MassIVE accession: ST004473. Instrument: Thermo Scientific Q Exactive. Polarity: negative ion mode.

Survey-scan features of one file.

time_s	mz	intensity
117	218.979	1.4e5
118	200.986	7.0e4
118	187.007	1.2e5
119	315.137	3.4e5
120	158.987	4.9e4
120	283.111	6.3e4
120	117.004	4.0e4
122	229.959	4.3e4
122	230.997	6.3e4
123	230.013	5.3e4
125	243.992	1.4e5
125	311.035	6.4e4
125	217.018	5.0e4
126	118.904	4.9e4
126	120.987	4.3e4
127	94.951	4.8e4
127	239.013	4.6e4
127	116.907	4.7e4
128	186.041	3.8e4
129	117.004	3.8e4
129	126.953	2.0e5
129	497.167	5.1e4
130	248.080	2.8e5
131	241.072	4.2e4
132	95.010	5.3e4
132	84.951	4.7e4
132	313.239	4.0e4
133	82.954	1.2e5
133	106.041	3.3e5
134	160.914	4.2e4
134	203.002	3.9e4
135	367.358	8.3e4
135	769.503	5.4e4
135	339.327	6.3e4
135	208.976	5.7e4
136	94.951	5.1e4
136	283.414	1.3e5
136	337.311	3.9e4
137	311.296	4.4e5
137	297.280	8.3e4
137	204.008	4.0e4
137	287.084	3.7e4
137	295.609	3.7e4
138	309.280	7.6e4
138	200.986	7.4e4
138	357.938	5.7e4
138	150.056	1.6e5
138	168.066	1.4e5
138	329.249	7.6e4
138	305.248	6.6e4
138	307.264	6.2e4
138	329.270	4.6e4
138	101.981	4.2e4
138	343.899	3.8e4
139	343.285	2.6e5
139	284.420	9.1e4
139	567.536	9.0e4
139	122.061	4.4e4
139	249.023	4.4e4
139	257.239	3.1e5
139	379.252	9.6e4
139	267.233	8.4e4
140	269.249	3.8e5
140	339.927	1.4e5
140	451.151	6.7e4
140	975.620	4.7e4
141	915.598	1.3e5
141	177.997	1.1e5
141	539.504	1.0e5
141	138.056	1.0e5
141	243.899	5.6e4
141	277.217	4.7e4
141	417.905	3.9e4
141	947.589	3.9e4
141	253.217	3.9e5
141	315.254	3.5e5
141	182.046	3.3e5
141	287.612	1.1e5
141	288.619	9.7e4
141	351.221	8.6e4
141	136.892	8.0e4
141	773.588	7.2e4
141	221.987	5.5e4
141	301.238	5.2e4
141	87.003	4.4e4
142	241.217	4.1e5
142	447.134	2.4e5
142	529.462	1.4e5
142	143.991	9.4e4
142	511.473	6.4e4
142	679.317	6.1e4
142	91.030	4.7e4
142	171.012	4.4e4
142	805.578	3.8e4
142	107.050	7.4e4
142	254.031	5.4e4
142	239.202	4.1e4
142	683.583	3.8e4
143	255.104	2.8e5
143	301.217	2.3e5
143	275.046	1.4e5
143	629.527	8.3e4
143	277.181	7.5e4
143	117.004	4.4e4
143	621.474	4.3e4
143	255.364	2.9e5
143	214.108	1.5e5
143	163.040	1.4e5
143	599.489	1.0e5
143	697.292	7.7e4
143	313.239	5.2e4
143	225.186	3.7e4
144	251.013	1.3e5
144	220.147	4.5e4
144	171.056	4.0e4
145	154.014	2.7e5
145	149.024	1.8e5
145	297.244	3.4e5
145	655.552	2.8e5
145	293.176	2.5e5
145	127.004	8.5e4
145	585.329	8.5e4
145	356.172	3.8e4
146	233.155	3.0e5
146	655.422	2.9e5
146	701.558	7.5e4
147	253.123	6.0e4
148	130.059	1.1e5
148	127.004	9.9e4
148	269.212	3.4e5
148	343.171	8.9e4
148	305.024	7.9e4
148	296.617	7.5e4
148	715.443	4.9e4
150	113.024	2.9e5
150	164.035	1.9e5
150	221.082	1.6e5
150	190.949	1.1e5
150	401.088	5.3e4
150	188.951	1.8e5
150	396.349	1.3e5
150	383.208	1.2e5
150	284.083	1.1e5
150	166.040	1.0e5
150	239.129	7.1e4
150	295.228	6.4e4
150	698.286	6.1e4
150	118.918	5.9e4
150	265.181	5.8e4
150	120.045	5.7e4
150	402.020	5.3e4
150	116.921	4.6e4
150	93.001	4.4e4
150	291.197	4.2e4
151	367.213	4.0e5
151	473.384	3.7e5
151	311.295	3.6e5
151	443.248	3.3e5
151	149.009	2.2e5
151	539.252	1.9e5
151	314.078	1.7e5
151	91.022	1.7e5
151	297.047	1.7e5
151	242.176	1.5e5
151	221.155	1.1e5
151	213.015	9.9e4
151	191.108	9.6e4
151	248.093	9.4e4
151	641.572	9.1e4
151	148.040	8.3e4
151	199.097	6.9e4
151	447.063	6.6e4
151	196.025	6.0e4
151	467.244	3.5e5
151	420.250	3.3e5
151	179.035	2.6e5
151	211.134	2.4e5
151	299.259	1.8e5
151	395.244	1.7e5
151	487.364	1.7e5
151	373.045	1.5e5
151	479.337	1.2e5
151	613.541	1.2e5
151	517.201	9.3e4
151	240.063	8.2e4
151	467.256	7.9e4
151	423.305	7.2e4
151	374.475	7.2e4
151	448.328	6.9e4
151	459.369	6.1e4
151	104.458	5.2e4
151	241.181	3.8e4
152	389.050	3.4e5
152	298.943	2.4e5
152	215.119	2.3e5
152	436.245	1.4e5
152	110.958	1.4e5
152	465.258	1.2e5
152	237.149	9.5e4
152	95.952	6.7e4
152	358.304	3.1e5
152	431.337	2.8e5
152	501.416	2.8e5
152	792.575	1.9e5
152	208.934	1.8e5
152	524.269	1.2e5
152	279.163	1.2e5
152	422.229	1.0e5
152	451.306	6.2e4
153	404.302	3.9e5
153	182.825	2.4e5
153	252.884	1.5e5
153	421.309	1.4e5
153	498.274	1.4e5
153	255.362	1.3e5
153	489.171	6.1e4
154	401.291	3.1e5
154	457.225	2.9e5
154	184.823	2.2e5
154	225.025	1.4e5
154	119.947	1.2e5
154	340.203	1.1e5
154	100.934	6.6e4
154	165.894	4.2e5
154	163.896	4.1e5
154	100.737	3.0e5
154	240.059	2.7e5
154	400.306	2.3e5
154	722.599	2.1e5
154	715.609	2.0e5
154	224.028	2.0e5
154	415.306	2.0e5
154	271.228	1.8e5
154	669.163	1.4e5
154	166.984	1.4e5
154	180.827	1.4e5
154	172.991	1.2e5
154	502.419	6.8e4
154	374.013	6.2e4
154	112.971	6.1e4
154	292.138	4.9e4
155	376.271	3.7e5
155	179.038	3.1e5
155	687.578	2.2e5
155	747.599	1.9e5
155	312.172	1.8e5
155	326.188	1.7e5
155	126.953	1.1e5
155	100.869	1.1e5
155	393.029	6.9e4
155	719.569	6.3e4
155	94.083	6.0e4
155	138.092	5.6e4
155	421.227	2.7e5
155	373.260	2.2e5
155	96.960	2.1e5
155	659.546	1.7e5
155	249.052	1.4e5
155	309.174	1.4e5
155	496.239	1.3e5
155	405.305	1.2e5
155	100.856	5.9e4
155	250.003	5.6e4
155	691.066	4.8e4
155	311.223	4.5e4
156	269.248	2.5e5
156	80.940	2.4e5
156	78.941	1.9e5
156	283.418	1.6e5
156	412.219	1.4e5
156	487.400	1.4e5
156	95.976	5.7e4
156	74.024	5.5e4
156	429.194	4.2e5
156	214.108	3.4e5
156	372.275	3.1e5
156	255.364	2.3e5
156	333.091	1.9e5
156	241.056	1.8e5
156	127.004	1.6e5
156	97.450	1.4e5
156	162.019	1.3e5
156	459.332	1.3e5
156	253.145	1.2e5
156	512.268	1.1e5
156	156.103	1.0e5
156	791.552	9.5e4
156	228.205	6.5e4
157	390.043	3.4e5
157	297.244	2.6e5
157	371.281	1.8e5
157	218.896	1.3e5
157	212.129	6.4e4
157	87.020	4.7e4
157	192.049	1.4e5
157	78.896	1.3e5
157	763.521	1.3e5
157	407.256	1.1e5
157	168.981	1.0e5
157	215.010	9.2e4
157	160.911	8.6e4
157	313.165	3.9e4
158	511.220	2.6e5
158	333.229	1.8e5
158	389.381	1.8e5
158	461.348	1.6e5
158	269.212	8.9e4
158	92.050	8.6e4
158	430.197	8.0e4
158	417.410	7.5e4
158	223.134	7.4e4
158	199.007	6.4e4
159	390.537	3.0e5
159	87.045	2.8e5
159	85.029	2.4e5
159	159.064	2.2e5
159	169.087	1.8e5
159	413.197	1.5e5
159	137.986	1.4e5
159	449.173	1.3e5
159	347.244	1.2e5
159	156.991	1.0e5
159	132.045	9.8e4
159	266.151	8.8e4
159	375.043	7.8e4
159	639.501	7.5e4
159	136.052	7.2e4
159	94.030	7.2e4
159	162.056	6.3e4
159	470.242	3.1e5
159	403.270	2.0e5
159	111.020	1.9e5
159	127.015	1.5e5
159	363.265	1.4e5
159	224.056	1.2e5
159	443.223	1.2e5
159	436.291	1.1e5
159	203.082	1.1e5
159	180.030	1.0e5
159	451.206	1.0e5
159	150.056	1.0e5
159	451.306	1.0e5
159	498.274	8.7e4
159	210.931	8.5e4
159	199.134	8.5e4
159	156.001	7.7e4
159	436.244	7.4e4
159	130.034	6.9e4
159	510.223	6.7e4
159	127.076	6.4e4
159	279.124	6.4e4
160	163.076	3.3e5
160	145.087	1.9e5
160	103.040	1.9e5
160	132.082	1.6e5
160	293.179	1.5e5
160	487.173	1.2e5
160	117.056	1.1e5
160	489.170	1.0e5
160	281.249	1.0e5
160	371.281	9.5e4
160	299.259	8.3e4
160	133.992	8.3e4
160	422.230	6.4e4
160	192.030	6.1e4
160	156.005	6.0e4
160	249.052	5.9e4
160	200.986	5.4e4
160	627.520	5.2e4
160	445.199	2.2e5
160	98.025	1.6e5
160	213.150	1.2e5
160	183.102	1.1e5
160	309.101	1.0e5
160	100.933	9.7e4
160	125.097	8.3e4
160	84.009	6.5e4
160	119.976	6.3e4
160	165.056	6.1e4
160	116.921	6.0e4
160	409.273	6.0e4
160	266.078	5.7e4
160	340.203	5.5e4
160	479.338	5.3e4
160	173.118	4.9e4
160	159.102	4.8e4
160	188.951	4.7e4
160	298.156	4.4e4
160	221.082	4.1e4
161	118.030	1.6e5
161	181.009	1.0e5
161	155.071	8.5e4
161	185.118	8.2e4
161	232.979	7.8e4
161	160.040	7.8e4
161	145.050	7.4e4
161	250.145	6.8e4
161	349.202	6.5e4
161	126.953	6.5e4
161	465.105	6.0e4
